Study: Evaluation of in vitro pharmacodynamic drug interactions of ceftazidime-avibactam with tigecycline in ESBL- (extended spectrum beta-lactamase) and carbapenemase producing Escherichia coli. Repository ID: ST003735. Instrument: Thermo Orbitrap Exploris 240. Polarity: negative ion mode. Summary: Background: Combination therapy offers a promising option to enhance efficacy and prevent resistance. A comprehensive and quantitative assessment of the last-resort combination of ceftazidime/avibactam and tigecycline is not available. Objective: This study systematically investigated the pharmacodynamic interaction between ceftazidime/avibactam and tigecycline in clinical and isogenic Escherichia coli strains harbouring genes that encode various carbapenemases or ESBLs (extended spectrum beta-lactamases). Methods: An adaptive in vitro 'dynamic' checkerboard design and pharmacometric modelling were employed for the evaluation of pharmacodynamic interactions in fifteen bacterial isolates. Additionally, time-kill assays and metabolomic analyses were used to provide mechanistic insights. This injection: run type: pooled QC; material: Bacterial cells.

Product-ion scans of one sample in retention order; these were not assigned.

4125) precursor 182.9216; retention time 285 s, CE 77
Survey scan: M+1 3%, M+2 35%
strong (>30%): 83.0252
medium (5-30%): 182.9217 114.9196 59.0138 103.0079

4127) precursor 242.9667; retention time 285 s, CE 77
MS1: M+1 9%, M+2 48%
strong (>30%): 59.0140
medium (5-30%): 53.6552 72.0951 61.5213

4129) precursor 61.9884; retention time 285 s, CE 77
strong (>30%): 61.9885
medium (5-30%): 45.9935

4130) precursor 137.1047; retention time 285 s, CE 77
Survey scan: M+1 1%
strong (>30%): 137.1048
weak (<5%): 59.0140 90.0953 46.0016 108.9217

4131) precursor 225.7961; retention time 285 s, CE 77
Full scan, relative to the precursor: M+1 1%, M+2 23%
strong (>30%): 125.9000
medium (5-30%): 127.8976 123.9021 225.7960
weak (<5%): 221.0542 154.0704 64.9228 190.8575

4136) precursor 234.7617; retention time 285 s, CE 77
strong (>30%): 59.0138 134.8656 136.8629
medium (5-30%): 137.1042 132.8682 232.9603

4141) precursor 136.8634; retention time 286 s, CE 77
strong (>30%): 136.8630
weak (<5%): 59.0139 90.0957 92.9776 46.0016 99.9291 83.0387

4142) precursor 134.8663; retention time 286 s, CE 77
strong (>30%): 134.8656
weak (<5%): 85.0920

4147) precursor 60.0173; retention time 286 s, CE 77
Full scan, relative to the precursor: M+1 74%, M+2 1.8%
strong (>30%): 60.0173

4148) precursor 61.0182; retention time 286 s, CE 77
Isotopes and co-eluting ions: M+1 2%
strong (>30%): 61.0182

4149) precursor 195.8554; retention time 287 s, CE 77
strong (>30%): 61.9885
weak (<5%): 58.8580 74.3381 45.9935 117.7936 46.7807 45.2188 49.6507

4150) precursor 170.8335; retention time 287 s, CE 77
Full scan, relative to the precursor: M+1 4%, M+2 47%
strong (>30%): 170.8338 154.0692
medium (5-30%): 51.0561

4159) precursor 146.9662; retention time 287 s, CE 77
strong (>30%): 61.9885
weak (<5%): 45.9936 71.0505 146.9654 57.9759

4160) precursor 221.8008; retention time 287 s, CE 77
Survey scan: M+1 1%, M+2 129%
strong (>30%): 123.9023
medium (5-30%): 221.8007 61.9886
weak (<5%): 78.9861 153.8739 216.9764

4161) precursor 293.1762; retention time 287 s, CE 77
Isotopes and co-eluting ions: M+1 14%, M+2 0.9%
strong (>30%): 221.1552 236.1058 220.1473
medium (5-30%): 192.1155 71.0140 204.7683
weak (<5%): 66.8942 132.9888

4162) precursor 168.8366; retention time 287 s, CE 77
strong (>30%): 152.0623 168.8368 72.0093

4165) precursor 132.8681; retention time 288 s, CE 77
strong (>30%): 132.8681
weak (<5%): 66.0098

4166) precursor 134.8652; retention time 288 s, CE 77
strong (>30%): 134.8656
weak (<5%): 134.8936

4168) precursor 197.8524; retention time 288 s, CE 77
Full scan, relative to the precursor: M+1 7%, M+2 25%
strong (>30%): 61.9885
medium (5-30%): 45.9935
weak (<5%): 197.8541 64.3184 45.2509 113.7761

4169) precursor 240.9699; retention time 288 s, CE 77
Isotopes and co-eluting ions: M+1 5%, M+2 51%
strong (>30%): 59.0139
weak (<5%): 171.9595 100.0108 221.2787

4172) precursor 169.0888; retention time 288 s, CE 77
strong (>30%): 152.0620 72.0092 169.0890
medium (5-30%): 81.9383 56.9630

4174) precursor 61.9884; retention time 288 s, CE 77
strong (>30%): 61.9885
medium (5-30%): 45.9936

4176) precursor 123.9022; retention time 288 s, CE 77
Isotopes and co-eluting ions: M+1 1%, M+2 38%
strong (>30%): 123.9023
weak (<5%): 41.0146 82.0414 82.0299 41.9985 70.0669

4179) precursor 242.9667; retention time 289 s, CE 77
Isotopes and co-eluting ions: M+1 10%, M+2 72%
strong (>30%): 59.0139
medium (5-30%): 63.7516 176.5246 72.6443

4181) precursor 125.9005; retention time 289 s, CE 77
strong (>30%): 125.9001
weak (<5%): 58.8275 51.9405 91.7524 47.7879 44.5688 86.3953

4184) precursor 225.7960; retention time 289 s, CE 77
strong (>30%): 125.9000
medium (5-30%): 127.8976 123.9021 225.7968
weak (<5%): 61.9881 172.0937 58.9841

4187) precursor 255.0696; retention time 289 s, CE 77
strong (>30%): 61.9885
weak (<5%): 234.2566 137.0731

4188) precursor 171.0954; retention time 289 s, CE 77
strong (>30%): 154.0689 171.0961 73.0128
medium (5-30%): 107.9487 53.0169

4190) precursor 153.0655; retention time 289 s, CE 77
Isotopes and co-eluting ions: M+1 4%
strong (>30%): 153.0658 49.6114

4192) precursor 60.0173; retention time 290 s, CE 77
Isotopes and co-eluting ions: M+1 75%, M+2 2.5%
strong (>30%): 60.0173

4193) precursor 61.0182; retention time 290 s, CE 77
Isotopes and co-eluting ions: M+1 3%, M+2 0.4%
strong (>30%): 61.0182

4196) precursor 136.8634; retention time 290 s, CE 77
strong (>30%): 136.8630
weak (<5%): 46.0016 63.0460

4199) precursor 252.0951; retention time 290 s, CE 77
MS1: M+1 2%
strong (>30%): 170.0921 153.0658
medium (5-30%): 72.0097 166.1710 71.0276

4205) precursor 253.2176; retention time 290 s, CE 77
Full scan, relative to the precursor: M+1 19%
strong (>30%): 253.2166
medium (5-30%): 209.1542

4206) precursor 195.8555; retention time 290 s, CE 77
strong (>30%): 61.9885
medium (5-30%): 191.1398 115.1486 151.9134

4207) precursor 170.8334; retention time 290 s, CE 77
strong (>30%): 170.8331 154.0688
medium (5-30%): 73.0126 72.0095 125.0765

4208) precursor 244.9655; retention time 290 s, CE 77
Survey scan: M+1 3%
strong (>30%): 59.0140
medium (5-30%): 58.0546 164.0297 215.9331 183.8319

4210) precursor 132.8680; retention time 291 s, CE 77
strong (>30%): 132.8681
weak (<5%): 66.0098 92.0261 52.9836

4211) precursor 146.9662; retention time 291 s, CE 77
strong (>30%): 61.9885
weak (<5%): 45.9935 71.0503 57.9758

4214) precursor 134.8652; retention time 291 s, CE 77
strong (>30%): 134.8657
weak (<5%): 69.9290 94.8551

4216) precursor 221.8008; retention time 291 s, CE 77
strong (>30%): 123.9023
medium (5-30%): 221.7999
weak (<5%): 78.9862 63.9627 88.8814

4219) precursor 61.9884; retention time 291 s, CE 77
strong (>30%): 61.9885
medium (5-30%): 45.9935

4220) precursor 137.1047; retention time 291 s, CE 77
strong (>30%): 137.1048
weak (<5%): 90.0956 117.8664 88.0800 46.9729 92.0163

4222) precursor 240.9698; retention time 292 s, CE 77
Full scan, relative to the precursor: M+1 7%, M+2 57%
strong (>30%): 59.0139
weak (<5%): 215.2485 105.1333

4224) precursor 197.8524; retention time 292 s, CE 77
strong (>30%): 61.9884
medium (5-30%): 87.6780 110.2213 57.6462 74.6728 114.1671 47.3762

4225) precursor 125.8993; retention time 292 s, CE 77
strong (>30%): 125.9000
weak (<5%): 64.7024 65.8620 91.9308 42.3599 41.6867 63.3229

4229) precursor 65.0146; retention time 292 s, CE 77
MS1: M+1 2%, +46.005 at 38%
strong (>30%): 65.0147
weak (<5%): 40.7536

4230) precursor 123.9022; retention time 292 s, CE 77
strong (>30%): 123.9023
weak (<5%): 82.0302 41.0146 94.0297

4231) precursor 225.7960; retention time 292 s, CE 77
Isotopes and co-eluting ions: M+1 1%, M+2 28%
strong (>30%): 125.9000
medium (5-30%): 123.9021 127.8979 225.7966
weak (<5%): 62.9543

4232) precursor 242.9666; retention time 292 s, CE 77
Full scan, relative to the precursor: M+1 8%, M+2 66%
strong (>30%): 59.0140
medium (5-30%): 67.8159 197.9893 85.2555 82.3330 78.3134
weak (<5%): 51.1538

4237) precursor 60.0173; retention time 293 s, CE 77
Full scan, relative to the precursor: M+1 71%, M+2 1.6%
strong (>30%): 60.0173
